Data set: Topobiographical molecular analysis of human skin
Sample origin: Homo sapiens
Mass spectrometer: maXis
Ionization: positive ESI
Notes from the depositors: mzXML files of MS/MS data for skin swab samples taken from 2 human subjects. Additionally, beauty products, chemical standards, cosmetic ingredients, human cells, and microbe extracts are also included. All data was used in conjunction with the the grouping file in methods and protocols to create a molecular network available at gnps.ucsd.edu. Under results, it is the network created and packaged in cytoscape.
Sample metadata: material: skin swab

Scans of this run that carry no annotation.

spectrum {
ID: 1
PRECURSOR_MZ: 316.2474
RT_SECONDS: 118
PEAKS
105.0329 [32]  110.0739 [7]  145.0794 [8]  149.0591 [100]  150.0632 [17]
151.0636 [13]  174.0591 [7]  179.1028 [7]  189.0929 [7]  199.1812 [11]
207.1155 [7]  215.0564 [8]  216.1160 [10]  230.1270 [8]
}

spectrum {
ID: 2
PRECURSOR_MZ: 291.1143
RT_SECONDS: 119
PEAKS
111.0448 [11]  120.0800 [20]  123.0442 [57]  124.0487 [9]  129.1004 [17]
139.0385 [100]  140.0415 [21]  147.0460 [20]  161.0613 [10]  165.0534 [38]
179.0725 [12]  207.0648 [25]  239.9140 [19]  273.0703 [14]
}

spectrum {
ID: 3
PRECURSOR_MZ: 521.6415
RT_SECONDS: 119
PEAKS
129.1008 [74]  226.1568 [77]  266.1179 [43]  303.0866 [100]  304.0932 [32]
321.1721 [33]  337.1055 [41]  360.6730 [30]  417.2201 [40]  422.2054 [73]
422.7454 [31]  435.1330 [45]  515.9274 [65]  516.2533 [38]
}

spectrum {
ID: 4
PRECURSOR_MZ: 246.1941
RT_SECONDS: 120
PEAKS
103.0551 [10]  104.0591 [12]  109.0624 [11]  132.0999 [16]  138.0419 [12]
145.1056 [16]  155.0225 [10]  155.0753 [12]  187.0250 [12]  187.0952 [100]
188.0973 [11]  199.1803 [16]  202.1472 [11]  244.1269 [15]
}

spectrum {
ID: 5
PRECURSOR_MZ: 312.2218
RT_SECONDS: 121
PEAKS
105.0336 [72]  116.0716 [21]  149.0588 [100]  156.0789 [29]  157.0866 [22]
190.0692 [23]  197.1124 [22]  246.0660 [28]  251.1717 [21]  266.1869 [76]
271.9981 [22]  293.1400 [21]  297.8684 [22]  298.8472 [24]
}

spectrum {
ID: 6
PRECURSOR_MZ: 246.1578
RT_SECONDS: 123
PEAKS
101.0725 [7]  104.0344 [9]  105.0386 [8]  109.1060 [8]  132.0284 [100]
140.0842 [8]  151.0770 [9]  191.1068 [8]  200.1295 [24]  213.0549 [8]
224.1487 [11]  227.1444 [9]  242.1458 [8]  244.2264 [9]
}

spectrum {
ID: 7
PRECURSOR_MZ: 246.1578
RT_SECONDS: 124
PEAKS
99.0809 [4]  104.0354 [9]  105.0338 [4]  107.0843 [4]  115.1097 [5]
120.0826 [4]  132.0288 [100]  133.0291 [6]  139.1069 [3]  171.1230 [4]
182.1116 [5]  200.1293 [18]  201.1330 [5]  202.1000 [4]
}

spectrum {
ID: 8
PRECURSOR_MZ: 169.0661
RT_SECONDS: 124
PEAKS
93.0342 [15]  97.9704 [7]  109.0297 [18]  109.0659 [10]  110.0343 [8]
111.0064 [23]  111.0781 [9]  125.0589 [19]  126.0296 [9]  139.0768 [10]
141.0541 [100]  142.0578 [10]  151.0389 [17]  151.0735 [11]
}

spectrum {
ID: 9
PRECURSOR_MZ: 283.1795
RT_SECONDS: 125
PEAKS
104.0709 [43]  120.0674 [51]  123.0564 [45]  143.0865 [45]  153.1222 [45]
186.0881 [45]  193.0854 [45]  205.0432 [57]  217.1023 [49]  237.0523 [47]
266.1536 [49]  267.0551 [76]  276.1754 [51]  281.1451 [100]
}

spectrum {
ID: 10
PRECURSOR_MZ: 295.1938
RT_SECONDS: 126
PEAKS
91.0568 [6]  117.0724 [8]  117.0940 [5]  119.0483 [12]  120.0788 [7]
131.1048 [10]  132.1024 [7]  135.0433 [11]  136.0748 [100]  137.0802 [12]
149.1176 [14]  197.0539 [6]  233.0756 [6]  251.1053 [7]
}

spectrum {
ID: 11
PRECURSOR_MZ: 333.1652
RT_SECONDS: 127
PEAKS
105.0315 [20]  107.0493 [13]  122.0383 [21]  123.0420 [20]  137.0596 [66]
138.0612 [11]  149.0596 [43]  150.0646 [12]  156.0765 [15]  167.0690 [100]
168.0691 [12]  303.1232 [18]  315.1297 [17]  316.1227 [12]
}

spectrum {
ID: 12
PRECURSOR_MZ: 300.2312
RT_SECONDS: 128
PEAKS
94.0433 [5]  110.0706 [5]  122.0352 [17]  133.0837 [14]  137.0593 [100]
152.0640 [13]  170.0571 [5]  177.1120 [7]  227.1174 [5]  251.1481 [5]
254.1179 [5]  273.1116 [9]  283.1735 [41]  284.1782 [8]
}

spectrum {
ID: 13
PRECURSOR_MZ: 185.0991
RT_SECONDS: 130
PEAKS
95.0127 [4]  110.0386 [4]  125.0595 [23]  127.0379 [5]  139.0385 [9]
153.0543 [100]  154.0611 [26]  155.0675 [4]  155.1066 [3]  170.0570 [10]
}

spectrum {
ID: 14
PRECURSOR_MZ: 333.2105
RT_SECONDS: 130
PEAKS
105.0342 [16]  120.0797 [26]  129.1033 [23]  137.0617 [40]  149.0589 [100]
150.0635 [37]  166.0844 [15]  167.0718 [31]  185.0858 [14]  201.1222 [25]
215.1400 [13]  315.1267 [28]  330.2021 [12]  331.2097 [25]
}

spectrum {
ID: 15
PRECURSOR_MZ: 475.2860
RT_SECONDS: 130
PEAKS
102.0553 [16]  110.0718 [19]  132.1026 [16]  176.1031 [26]  201.1219 [35]
229.1186 [51]  230.1200 [16]  247.1261 [100]  248.1293 [26]  251.0905 [32]
281.0940 [15]  344.1461 [64]  358.1569 [16]  473.2636 [22]
}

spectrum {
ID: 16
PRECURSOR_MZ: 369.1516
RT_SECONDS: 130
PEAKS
110.0718 [47]  119.0466 [47]  134.0760 [53]  152.9843 [53]  154.0708 [47]
171.1033 [74]  185.0818 [98]  186.1354 [85]  209.0514 [58]  269.1037 [49]
306.1020 [53]  315.1676 [58]  367.1452 [66]  367.1861 [100]
}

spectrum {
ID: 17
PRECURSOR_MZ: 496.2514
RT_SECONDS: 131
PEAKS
110.0423 [10]  125.0574 [7]  133.0542 [8]  153.0533 [17]  154.0613 [9]
170.0549 [17]  185.0809 [100]  186.0847 [14]  187.0802 [9]  263.0898 [8]
281.1025 [18]  299.1076 [11]  311.1151 [9]  347.1338 [19]
}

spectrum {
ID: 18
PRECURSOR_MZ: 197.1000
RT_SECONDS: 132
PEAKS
105.0366 [7]  110.0383 [11]  123.0504 [7]  125.0599 [27]  128.0196 [6]
136.0182 [6]  149.0564 [8]  151.0392 [100]  151.0719 [16]  152.0414 [13]
153.0876 [6]  179.0700 [54]  180.0720 [12]  181.0846 [7]
}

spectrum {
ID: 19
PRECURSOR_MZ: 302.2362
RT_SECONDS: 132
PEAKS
110.0989 [10]  121.0858 [10]  132.1009 [21]  137.0601 [14]  143.1177 [100]
144.1232 [13]  171.1130 [87]  172.1171 [17]  189.1237 [16]  231.1713 [14]
242.1426 [16]  247.1465 [10]  271.0963 [23]  300.1546 [16]
}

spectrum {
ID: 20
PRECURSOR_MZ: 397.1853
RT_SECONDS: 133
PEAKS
109.0665 [38]  121.9714 [38]  131.0588 [44]  141.0743 [41]  154.0881 [37]
173.0976 [60]  187.1392 [57]  209.0804 [44]  210.0790 [41]  251.1227 [100]
341.2052 [40]  352.1872 [49]  370.1481 [38]  391.9589 [38]
}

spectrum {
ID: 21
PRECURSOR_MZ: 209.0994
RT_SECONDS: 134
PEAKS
105.0314 [19]  105.0671 [19]  129.1025 [26]  135.0432 [23]  136.0471 [18]
147.1142 [18]  149.0605 [27]  149.0942 [17]  178.0643 [84]  179.0676 [17]
181.0863 [16]  194.0578 [100]  195.0641 [18]  207.0581 [18]
}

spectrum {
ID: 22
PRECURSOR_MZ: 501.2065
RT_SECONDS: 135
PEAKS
110.9742 [15]  124.9951 [14]  154.0597 [20]  158.9994 [16]  171.1125 [11]
182.0617 [13]  185.0828 [33]  186.0847 [23]  215.0708 [12]  313.1601 [12]
453.1292 [25]  498.1482 [100]  499.1568 [27]  499.6544 [14]
}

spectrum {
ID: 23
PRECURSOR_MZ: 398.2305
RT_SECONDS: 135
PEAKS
110.0715 [30]  124.9990 [18]  167.0699 [100]  209.0784 [81]  210.0848 [33]
215.1401 [19]  271.1542 [13]  290.1870 [19]  335.1780 [19]  337.1753 [25]
345.1325 [18]  352.1909 [25]  361.1298 [14]  380.1792 [22]
}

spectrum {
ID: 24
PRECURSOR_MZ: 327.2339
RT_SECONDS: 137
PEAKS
131.0725 [8]  133.0859 [100]  134.0888 [12]  136.0747 [9]  149.0429 [6]
177.1129 [58]  178.1163 [6]  221.1357 [12]  229.1537 [13]  239.1469 [15]
283.1795 [13]  289.0300 [8]  307.1256 [9]  325.1624 [17]
}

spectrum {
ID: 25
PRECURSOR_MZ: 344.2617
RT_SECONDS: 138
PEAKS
105.0325 [15]  133.0857 [69]  163.0741 [34]  171.1048 [6]  177.1120 [24]
185.0823 [8]  187.1062 [8]  221.1366 [8]  239.1451 [7]  247.1320 [13]
283.1737 [10]  327.2004 [100]  328.2060 [15]  329.2019 [6]
}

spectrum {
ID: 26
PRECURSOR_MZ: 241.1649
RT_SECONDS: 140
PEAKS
107.0858 [10]  123.0828 [13]  129.0641 [14]  132.1013 [69]  141.0662 [8]
142.0987 [7]  144.0989 [10]  152.1076 [11]  193.1406 [8]  197.1279 [100]
207.1032 [9]  239.0884 [21]  239.1241 [10]  239.1765 [10]
}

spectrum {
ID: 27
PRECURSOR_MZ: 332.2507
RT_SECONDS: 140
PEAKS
105.0331 [36]  110.0681 [9]  111.0942 [8]  127.0867 [12]  137.0858 [9]
149.0599 [100]  154.0881 [8]  173.1295 [11]  201.1215 [10]  233.1507 [14]
235.0483 [10]  235.1489 [10]  295.1294 [10]  302.1975 [9]
}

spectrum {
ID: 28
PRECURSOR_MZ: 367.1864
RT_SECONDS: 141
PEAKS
136.0781 [13]  139.0481 [12]  207.1124 [25]  208.1104 [12]  211.1379 [7]
235.1050 [8]  293.1447 [7]  294.1975 [8]  304.1616 [11]  305.1704 [7]
323.1518 [8]  345.2017 [8]  365.0891 [9]  365.1359 [100]
}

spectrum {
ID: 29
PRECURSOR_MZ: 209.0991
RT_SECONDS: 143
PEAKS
95.0866 [54]  105.0338 [65]  107.0860 [35]  109.0641 [33]  119.0846 [34]
123.0798 [100]  137.0978 [35]  148.1198 [38]  149.0599 [53]  149.0967 [51]
161.1309 [64]  165.1310 [36]  189.1279 [46]  207.1368 [98]
}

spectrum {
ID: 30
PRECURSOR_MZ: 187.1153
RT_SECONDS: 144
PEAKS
91.0528 [6]  95.0850 [15]  96.0901 [6]  105.0694 [10]  121.0530 [6]
123.0810 [100]  124.0817 [7]  133.0632 [13]  141.0912 [15]  149.0959 [7]
151.0766 [15]  152.0777 [7]  167.0689 [8]  169.0847 [10]
}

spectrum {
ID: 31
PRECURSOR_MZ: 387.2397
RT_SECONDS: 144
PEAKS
95.0860 [13]  133.0856 [33]  149.0972 [10]  161.1321 [10]  163.1114 [7]
177.1119 [20]  189.1280 [7]  207.1381 [47]  208.1383 [10]  221.1381 [10]
283.1743 [8]  327.1997 [8]  371.2272 [100]  372.2297 [22]
}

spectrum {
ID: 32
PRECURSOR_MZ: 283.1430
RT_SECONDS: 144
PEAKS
111.0817 [25]  125.0606 [32]  130.0478 [21]  137.0532 [21]  166.0860 [21]
193.0467 [21]  196.0692 [21]  205.0858 [26]  209.1208 [23]  231.1323 [21]
259.0682 [23]  265.1385 [39]  273.1635 [25]  281.1382 [100]
}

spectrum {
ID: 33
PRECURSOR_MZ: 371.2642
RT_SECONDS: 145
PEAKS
133.0865 [100]  134.0884 [8]  175.0930 [10]  177.1128 [66]  178.1178 [11]
221.1368 [15]  239.1480 [16]  265.1715 [10]  283.1720 [8]  309.1844 [8]
326.1683 [11]  327.2008 [13]  337.1333 [6]  369.1910 [7]
}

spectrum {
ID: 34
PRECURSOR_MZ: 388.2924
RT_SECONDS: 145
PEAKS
133.0855 [38]  177.1122 [24]  178.1139 [4]  221.1366 [6]  265.1616 [3]
283.1770 [8]  327.2020 [6]  353.2148 [3]  371.2273 [100]  372.2296 [18]
}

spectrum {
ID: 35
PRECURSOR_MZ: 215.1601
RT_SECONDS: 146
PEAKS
87.0105 [8]  99.0525 [8]  110.0708 [7]  110.1042 [14]  121.1274 [8]
125.0672 [7]  125.1006 [8]  134.0668 [10]  154.1224 [38]  155.1061 [100]
156.1067 [18]  157.0242 [7]  195.1047 [11]  211.0946 [8]
}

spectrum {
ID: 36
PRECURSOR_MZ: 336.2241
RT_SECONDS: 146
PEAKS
110.0707 [38]  120.0422 [29]  120.0813 [41]  143.1169 [100]  166.0851 [58]
171.1115 [35]  175.0892 [27]  177.9736 [31]  203.1392 [40]  229.1837 [38]
238.0666 [31]  259.1801 [27]  317.0695 [26]  321.1481 [34]
}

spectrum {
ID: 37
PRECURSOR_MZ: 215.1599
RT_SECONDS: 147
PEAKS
98.0598 [10]  107.0884 [13]  110.1094 [8]  137.0978 [15]  151.0770 [9]
154.1229 [61]  155.1051 [100]  156.1089 [14]  166.0323 [9]  167.1101 [9]
173.0846 [8]  181.0833 [9]  183.1052 [14]  197.1262 [21]
}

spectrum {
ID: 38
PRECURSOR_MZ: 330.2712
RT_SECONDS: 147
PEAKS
105.0334 [23]  107.0472 [7]  149.0599 [28]  171.1486 [78]  172.1514 [20]
173.1268 [10]  185.1658 [10]  199.1442 [100]  200.1514 [8]  201.1176 [7]
217.1609 [11]  231.1697 [29]  232.1731 [8]  328.1813 [8]
}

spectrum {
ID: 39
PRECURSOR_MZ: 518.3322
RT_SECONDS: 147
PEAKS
129.1003 [77]  189.0837 [53]  276.1390 [59]  279.1599 [56]  281.1283 [47]
304.1763 [58]  307.1570 [70]  319.1176 [100]  320.1179 [53]  337.1052 [64]
408.6986 [50]  458.2343 [53]  507.4759 [78]  515.3209 [69]
}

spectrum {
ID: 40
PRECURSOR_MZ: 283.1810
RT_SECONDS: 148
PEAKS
121.0399 [15]  139.0530 [13]  142.0834 [12]  158.9938 [9]  172.0602 [100]
199.0592 [9]  199.1097 [10]  227.0750 [15]  229.1176 [9]  240.1593 [14]
247.1340 [17]  251.0855 [23]  265.1404 [25]  281.1398 [15]
}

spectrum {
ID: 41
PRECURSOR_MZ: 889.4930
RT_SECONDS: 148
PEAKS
111.0446 [4]  135.0808 [4]  159.1190 [4]  189.0905 [4]  193.0850 [11]
194.0915 [4]  211.1105 [5]  229.1188 [4]  247.1314 [10]  265.1440 [100]
266.1449 [28]  283.1533 [11]  445.2069 [30]  446.2072 [6]
}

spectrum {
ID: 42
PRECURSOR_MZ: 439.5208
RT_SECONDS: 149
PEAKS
106.0483 [26]  129.1004 [84]  156.0747 [26]  199.0666 [26]  221.0786 [41]
352.1577 [25]  423.4651 [27]  430.4738 [57]  430.7186 [33]  430.9641 [32]
434.9781 [40]  435.2279 [100]  435.4870 [28]  437.2071 [34]
}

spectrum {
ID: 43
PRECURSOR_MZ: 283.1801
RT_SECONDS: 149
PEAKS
115.0862 [48]  169.1002 [18]  172.0605 [22]  183.1011 [34]  187.1718 [18]
188.0842 [18]  193.0605 [17]  225.1083 [18]  239.1758 [31]  242.0654 [18]
263.1357 [18]  265.1408 [57]  267.1470 [25]  281.1379 [100]
}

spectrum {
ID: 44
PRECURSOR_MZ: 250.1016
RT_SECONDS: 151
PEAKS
97.0240 [59]  98.9767 [66]  107.0496 [100]  110.9748 [66]  115.0374 [41]
131.0815 [41]  155.0298 [47]  184.0620 [44]  193.0596 [68]  195.1380 [44]
201.0125 [42]  203.0378 [64]  205.0546 [80]  215.1331 [49]
}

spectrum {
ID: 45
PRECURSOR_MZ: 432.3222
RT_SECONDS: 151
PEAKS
133.0862 [31]  177.1127 [21]  221.1376 [8]  239.1479 [3]  265.1641 [11]
327.2004 [5]  371.2285 [6]  415.2527 [100]  416.2551 [15]  417.2606 [4]
}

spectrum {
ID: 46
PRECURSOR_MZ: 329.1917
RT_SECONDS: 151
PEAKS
105.0328 [20]  107.0487 [98]  115.0490 [20]  141.0648 [17]  144.0572 [28]
149.0603 [100]  149.0968 [69]  173.0581 [54]  173.1296 [19]  185.0968 [20]
215.1068 [46]  233.0787 [39]  233.1171 [24]  257.1135 [22]
}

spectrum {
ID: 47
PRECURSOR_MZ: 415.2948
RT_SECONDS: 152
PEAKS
133.0859 [100]  134.0887 [7]  159.0745 [16]  177.1114 [47]  221.1363 [19]
222.1399 [12]  265.1626 [11]  283.1707 [11]  335.7110 [8]  340.1813 [9]
356.2195 [8]  371.2217 [14]  392.1321 [8]  413.2313 [8]
}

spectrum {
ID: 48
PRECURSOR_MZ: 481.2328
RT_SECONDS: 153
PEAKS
120.0815 [12]  137.0594 [73]  163.0738 [12]  195.0788 [12]  205.0665 [12]
271.0905 [12]  277.1159 [14]  279.1726 [16]  283.0956 [13]  285.1132 [19]
297.1125 [30]  309.1090 [18]  315.1227 [100]  316.1243 [13]
}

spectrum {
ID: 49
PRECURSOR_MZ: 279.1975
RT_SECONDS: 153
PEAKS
91.0514 [4]  93.0666 [10]  103.0535 [15]  104.0810 [3]  120.0809 [100]
121.0388 [6]  121.0836 [9]  122.0838 [6]  132.1020 [6]  139.1115 [5]
166.0860 [20]  231.1178 [4]  233.1652 [11]  277.1319 [5]
}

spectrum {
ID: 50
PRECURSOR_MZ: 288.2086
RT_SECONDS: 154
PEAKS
128.0695 [20]  135.0841 [6]  139.0811 [6]  146.0845 [10]  151.0697 [7]
174.0758 [100]  175.0824 [9]  188.1051 [6]  195.0982 [6]  242.1732 [32]
244.1842 [10]  251.1716 [9]  269.1827 [7]  270.1856 [6]
}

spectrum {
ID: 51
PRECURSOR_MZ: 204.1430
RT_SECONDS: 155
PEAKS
86.0968 [4]  97.9920 [5]  132.1032 [25]  133.1025 [6]  135.1164 [4]
143.1062 [23]  144.1131 [4]  158.1178 [100]  159.0539 [4]  159.1193 [6]
169.0149 [5]  185.0886 [4]  188.0597 [4]  202.1782 [12]
}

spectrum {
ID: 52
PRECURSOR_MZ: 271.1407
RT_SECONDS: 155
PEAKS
93.0487 [65]  107.0514 [67]  125.0593 [76]  127.1146 [54]  152.0611 [85]
153.0671 [89]  174.0774 [93]  185.0571 [100]  187.0005 [61]  221.0591 [59]
226.0520 [54]  230.0888 [57]  239.1293 [65]  251.1246 [76]
}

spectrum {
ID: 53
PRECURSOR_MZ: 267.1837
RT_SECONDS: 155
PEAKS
157.0883 [40]  167.1024 [29]  207.0970 [28]  211.0059 [37]  213.1105 [29]
221.1530 [30]  226.1069 [31]  231.1215 [100]  232.1291 [34]  237.1258 [25]
249.1104 [49]  249.1499 [53]  265.1025 [52]  265.1451 [63]
}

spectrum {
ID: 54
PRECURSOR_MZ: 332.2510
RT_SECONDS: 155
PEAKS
105.0344 [19]  132.1024 [9]  137.0594 [9]  145.0673 [9]  149.0595 [100]
150.0621 [9]  163.0770 [14]  173.1286 [47]  174.1299 [11]  201.1216 [41]
202.1277 [12]  224.1785 [7]  267.1861 [7]  314.2065 [14]
}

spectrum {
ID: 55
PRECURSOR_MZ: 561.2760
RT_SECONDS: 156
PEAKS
195.0332 [23]  213.0431 [37]  214.0479 [12]  231.0515 [39]  232.0540 [6]
233.0660 [7]  249.0626 [14]  260.1030 [6]  315.1309 [6]  337.1042 [6]
385.1590 [7]  387.1328 [100]  388.1360 [21]  389.1368 [8]
}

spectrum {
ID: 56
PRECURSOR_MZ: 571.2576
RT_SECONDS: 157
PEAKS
150.0670 [13]  181.0490 [100]  182.0491 [26]  195.0799 [16]  211.1005 [14]
231.0547 [16]  241.0730 [12]  253.1127 [15]  325.0941 [16]  337.1059 [22]
343.1047 [40]  344.1016 [13]  407.7667 [13]  569.1930 [13]
}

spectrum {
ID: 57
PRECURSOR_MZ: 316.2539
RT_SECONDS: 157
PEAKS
105.0344 [39]  123.0807 [12]  132.1023 [16]  149.0594 [100]  150.0605 [31]
157.1326 [37]  159.0932 [10]  185.1283 [36]  186.1313 [11]  205.0967 [31]
238.1005 [11]  283.1514 [10]  299.1658 [15]  301.1527 [14]
}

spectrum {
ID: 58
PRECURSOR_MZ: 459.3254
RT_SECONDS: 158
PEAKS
131.0705 [9]  133.0856 [100]  175.0961 [6]  177.1123 [80]  178.1118 [9]
221.1366 [16]  239.1479 [8]  265.1662 [16]  283.1750 [13]  327.2012 [5]
353.2126 [6]  371.2342 [9]  415.2548 [22]  457.2880 [6]
}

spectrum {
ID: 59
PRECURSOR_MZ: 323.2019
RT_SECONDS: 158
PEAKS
101.0570 [6]  111.0454 [24]  155.0692 [10]  156.0831 [5]  173.0788 [44]
185.1176 [5]  205.0888 [6]  217.1069 [100]  218.1104 [18]  233.0832 [8]
233.1197 [5]  261.1327 [12]  285.2711 [5]  305.1569 [6]
}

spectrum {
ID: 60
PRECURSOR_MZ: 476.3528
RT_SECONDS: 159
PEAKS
133.0846 [36]  177.1105 [26]  211.0741 [16]  241.0847 [11]  267.1597 [14]
279.1380 [30]  283.1768 [12]  297.1470 [16]  298.1450 [10]  321.1003 [10]
399.1396 [15]  399.6557 [10]  459.2786 [100]  460.2807 [17]
}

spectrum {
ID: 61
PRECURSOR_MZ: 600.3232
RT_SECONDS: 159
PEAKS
129.0690 [8]  156.0766 [4]  159.0802 [8]  161.0969 [4]  187.0738 [8]
189.0898 [4]  204.0764 [7]  217.0863 [5]  231.1021 [7]  249.1120 [100]
250.1152 [17]  251.1300 [12]  267.1222 [61]  268.1239 [13]
}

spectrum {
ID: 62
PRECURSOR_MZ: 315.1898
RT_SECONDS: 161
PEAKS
105.0324 [28]  107.0501 [14]  120.0806 [28]  149.0594 [100]  150.0622 [12]
150.0912 [15]  211.0750 [19]  225.0903 [10]  236.0773 [17]  236.1000 [11]
279.1358 [55]  280.1407 [20]  295.1341 [13]  300.1190 [14]
}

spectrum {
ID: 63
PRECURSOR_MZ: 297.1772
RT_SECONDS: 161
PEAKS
115.0546 [8]  121.0400 [9]  131.0500 [8]  211.0767 [18]  225.0891 [7]
239.0896 [12]  250.1470 [10]  257.2419 [10]  258.0834 [7]  277.1173 [100]
278.1188 [18]  279.1344 [7]  295.1289 [25]  295.1639 [23]
}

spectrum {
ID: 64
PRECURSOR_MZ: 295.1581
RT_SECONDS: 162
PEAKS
105.0672 [5]  109.0977 [4]  121.0377 [4]  185.1021 [3]  237.0308 [3]
239.0883 [4]  249.2170 [3]  259.1109 [3]  277.1182 [100]  278.1194 [16]
279.0808 [4]  293.1410 [5]
}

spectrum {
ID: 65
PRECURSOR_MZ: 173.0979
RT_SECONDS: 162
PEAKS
97.0299 [14]  99.0439 [15]  101.0588 [22]  106.0334 [15]  111.0444 [69]
115.0536 [13]  127.0749 [21]  129.0531 [16]  142.0395 [14]  147.0666 [13]
149.0432 [25]  155.0702 [100]  169.0614 [12]  171.0986 [16]
}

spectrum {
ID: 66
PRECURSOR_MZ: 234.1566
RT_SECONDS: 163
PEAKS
111.0429 [11]  127.0518 [3]  129.0572 [4]  155.0422 [3]  155.0693 [20]
173.0805 [37]  174.0834 [8]  199.0967 [7]  200.0984 [5]  201.0604 [3]
201.1154 [6]  217.1074 [100]  218.1125 [15]  219.1057 [10]
}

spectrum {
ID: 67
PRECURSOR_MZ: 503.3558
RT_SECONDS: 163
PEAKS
131.0692 [11]  133.0855 [76]  134.0892 [7]  177.1117 [100]  219.1216 [9]
221.1380 [23]  265.1635 [11]  283.1727 [11]  309.1870 [9]  327.2053 [11]
353.2190 [9]  397.2481 [8]  415.2561 [8]  459.2797 [16]
}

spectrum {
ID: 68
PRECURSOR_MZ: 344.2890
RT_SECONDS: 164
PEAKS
105.0354 [29]  106.0402 [11]  132.0780 [11]  132.1025 [11]  163.0753 [100]
164.0791 [23]  181.0495 [64]  182.0544 [12]  183.1096 [11]  185.1652 [68]
199.1810 [28]  213.1594 [55]  231.1688 [14]  245.1854 [20]
}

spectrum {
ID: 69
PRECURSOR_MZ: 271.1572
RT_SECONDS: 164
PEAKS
100.9926 [45]  139.1115 [79]  140.0653 [46]  177.0914 [45]  194.0425 [50]
195.1008 [68]  207.1325 [66]  213.1071 [96]  233.0657 [100]  237.2175 [45]
243.1000 [48]  253.1168 [61]  253.1423 [91]  255.1181 [75]
}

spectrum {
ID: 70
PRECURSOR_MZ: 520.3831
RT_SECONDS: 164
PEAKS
133.0848 [32]  177.1132 [15]  221.1379 [8]  244.0920 [5]  265.1646 [6]
267.1806 [6]  281.1352 [6]  309.1883 [10]  357.1777 [6]  415.2473 [7]
459.2779 [5]  503.3061 [100]  504.3110 [18]  505.3088 [10]
}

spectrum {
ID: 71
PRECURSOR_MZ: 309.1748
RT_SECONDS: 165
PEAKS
103.0531 [51]  105.0753 [47]  121.0383 [100]  137.0625 [53]  153.0483 [47]
155.1077 [51]  165.0689 [57]  165.0882 [51]  193.1103 [53]  205.0670 [59]
226.0848 [57]  291.1939 [57]  307.1527 [74]  307.2000 [55]
}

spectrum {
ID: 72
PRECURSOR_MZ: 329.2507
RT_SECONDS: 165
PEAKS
105.0335 [27]  107.0760 [22]  120.0803 [29]  149.0589 [100]  151.1112 [25]
155.1067 [26]  158.0946 [26]  175.1166 [26]  211.0780 [26]  272.1884 [19]
311.1249 [19]  312.1844 [34]  313.1905 [36]  327.1396 [24]
}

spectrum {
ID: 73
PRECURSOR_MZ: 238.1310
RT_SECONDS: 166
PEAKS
103.0540 [11]  120.0810 [100]  121.0837 [11]  131.0496 [4]  163.0715 [4]
166.0861 [24]  192.1020 [54]  193.1035 [8]  219.1027 [3]
}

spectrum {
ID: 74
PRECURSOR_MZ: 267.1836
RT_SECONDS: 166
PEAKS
95.0851 [11]  103.0551 [20]  107.0492 [17]  119.0867 [13]  120.0790 [13]
163.1091 [18]  178.0664 [13]  215.1087 [15]  229.1281 [15]  239.0383 [11]
244.1082 [11]  257.1036 [12]  265.1029 [22]  265.1412 [100]
}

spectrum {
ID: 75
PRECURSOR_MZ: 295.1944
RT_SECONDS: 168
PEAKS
93.0443 [18]  121.0413 [48]  121.1026 [21]  129.0678 [16]  139.0503 [100]
139.1106 [20]  140.0551 [18]  151.0391 [14]  157.1213 [14]  237.0916 [14]
271.1291 [31]  275.1056 [18]  279.1381 [16]  293.1420 [87]
}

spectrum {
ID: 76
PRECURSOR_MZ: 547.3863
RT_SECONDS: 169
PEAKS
131.0721 [10]  133.0849 [100]  175.0955 [11]  177.1117 [77]  178.1191 [12]
221.1374 [18]  265.1640 [21]  283.1602 [10]  309.1878 [18]  327.1992 [12]
353.2166 [14]  364.1581 [12]  397.2441 [15]  503.3130 [15]
}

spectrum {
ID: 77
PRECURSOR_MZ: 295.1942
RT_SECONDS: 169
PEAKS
121.0374 [63]  121.0573 [16]  139.0513 [67]  210.1163 [14]  216.1364 [16]
218.1053 [16]  251.1232 [15]  254.0848 [22]  254.1725 [14]  271.1279 [29]
277.1160 [39]  279.1407 [26]  280.1712 [14]  293.1451 [100]
}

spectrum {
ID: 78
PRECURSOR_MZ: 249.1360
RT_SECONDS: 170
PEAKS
115.0586 [43]  117.0662 [36]  128.0629 [32]  129.0687 [100]  141.0691 [34]
147.0821 [37]  173.0557 [35]  187.0764 [75]  189.0908 [61]  190.0924 [34]
204.0752 [36]  213.1292 [36]  231.0982 [32]  247.1305 [36]
}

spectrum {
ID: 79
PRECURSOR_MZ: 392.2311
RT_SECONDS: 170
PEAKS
131.0519 [6]  137.0555 [8]  157.0641 [7]  160.0618 [14]  172.0612 [11]
173.0674 [9]  189.0681 [10]  191.0902 [7]  213.0859 [7]  241.1010 [7]
242.1387 [12]  260.1504 [100]  261.1551 [10]  361.1279 [8]
}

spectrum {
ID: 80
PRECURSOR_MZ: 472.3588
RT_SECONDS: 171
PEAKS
123.0401 [23]  181.0504 [20]  227.1748 [25]  229.1183 [25]  246.1461 [100]
247.1465 [22]  254.1472 [17]  328.1436 [18]  341.2187 [39]  359.2257 [22]
453.3395 [45]  454.2963 [18]  454.3496 [27]  469.1719 [21]
}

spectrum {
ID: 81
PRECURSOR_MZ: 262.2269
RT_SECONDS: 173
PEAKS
113.0260 [7]  127.1115 [15]  129.0221 [7]  143.1055 [8]  154.0766 [11]
182.1061 [100]  183.1082 [6]  209.1537 [17]  210.1550 [9]  217.0473 [8]
218.0780 [6]  227.1640 [28]  235.0620 [7]  236.0655 [6]
}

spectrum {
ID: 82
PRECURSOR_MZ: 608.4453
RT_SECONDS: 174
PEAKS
133.0857 [17]  139.0506 [6]  177.1099 [18]  219.0636 [5]  221.1383 [9]
295.1611 [5]  307.1744 [5]  353.2176 [11]  459.2788 [6]  528.6945 [7]
547.3308 [6]  591.3588 [100]  592.3603 [28]  593.3693 [8]
}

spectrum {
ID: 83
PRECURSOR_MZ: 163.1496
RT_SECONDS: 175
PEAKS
100.9940 [6]  101.0962 [19]  102.1033 [4]  103.0529 [7]  105.0343 [19]
107.0703 [100]  109.0998 [4]  122.1010 [5]  130.0456 [4]  131.0485 [7]
135.0878 [8]  145.0187 [5]  145.1216 [6]  151.9434 [4]
}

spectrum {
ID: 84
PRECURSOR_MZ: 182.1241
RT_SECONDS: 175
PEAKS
107.0695 [14]  154.0750 [5]  163.1334 [100]  164.1360 [12]
}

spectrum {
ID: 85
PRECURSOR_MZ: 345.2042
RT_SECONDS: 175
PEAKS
133.0649 [3]  137.0591 [13]  163.0758 [11]  181.0491 [6]  182.1053 [5]
185.1151 [100]  186.1188 [9]  295.1325 [3]
}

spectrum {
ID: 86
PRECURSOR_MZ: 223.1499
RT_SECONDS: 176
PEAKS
99.0450 [21]  109.0645 [15]  129.1040 [15]  142.0632 [15]  161.0941 [17]
163.1287 [25]  165.0882 [17]  205.1216 [20]  207.1371 [32]  214.1224 [100]
215.1234 [26]  219.0490 [16]  219.0994 [20]  221.1020 [16]
}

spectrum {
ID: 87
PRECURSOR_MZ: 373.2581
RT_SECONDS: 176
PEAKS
133.1017 [62]  137.0942 [19]  138.1042 [16]  145.0447 [15]  165.1255 [16]
173.1238 [13]  191.1441 [34]  193.1407 [13]  209.1518 [100]  210.1604 [32]
211.0831 [17]  211.1671 [20]  250.1785 [17]  371.2238 [15]
}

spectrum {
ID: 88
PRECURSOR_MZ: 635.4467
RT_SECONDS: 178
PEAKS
116.0716 [15]  133.0861 [100]  177.1118 [100]  221.1396 [48]  223.1519 [18]
265.1634 [30]  303.0760 [18]  309.1870 [37]  311.2054 [18]  353.2128 [24]
397.2483 [28]  415.2481 [16]  441.2695 [21]  632.5384 [16]
}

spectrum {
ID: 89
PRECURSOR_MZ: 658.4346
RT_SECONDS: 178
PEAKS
97.0612 [57]  163.0685 [55]  181.0514 [100]  182.0524 [85]  210.0875 [62]
229.1174 [62]  318.1656 [57]  341.0912 [57]  446.6880 [60]  492.7050 [57]
493.3054 [68]  550.0844 [62]  601.3093 [62]  656.6813 [100]
}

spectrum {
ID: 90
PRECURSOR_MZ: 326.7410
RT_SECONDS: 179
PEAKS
144.0782 [14]  163.1335 [43]  199.1260 [16]  209.1527 [18]  219.0856 [18]
221.1344 [16]  237.0892 [60]  241.0874 [20]  275.1065 [15]  289.1751 [15]
309.1101 [14]  311.1284 [100]  318.1949 [53]  325.1688 [23]
}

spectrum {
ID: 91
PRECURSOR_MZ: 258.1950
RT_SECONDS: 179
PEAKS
96.0803 [74]  142.0560 [71]  146.0484 [79]  165.0920 [74]  186.0988 [74]
189.0917 [100]  193.0549 [71]  193.1273 [82]  197.1188 [100]  202.0560 [85]
225.1487 [74]  230.1297 [76]  246.0754 [74]  253.0073 [79]
}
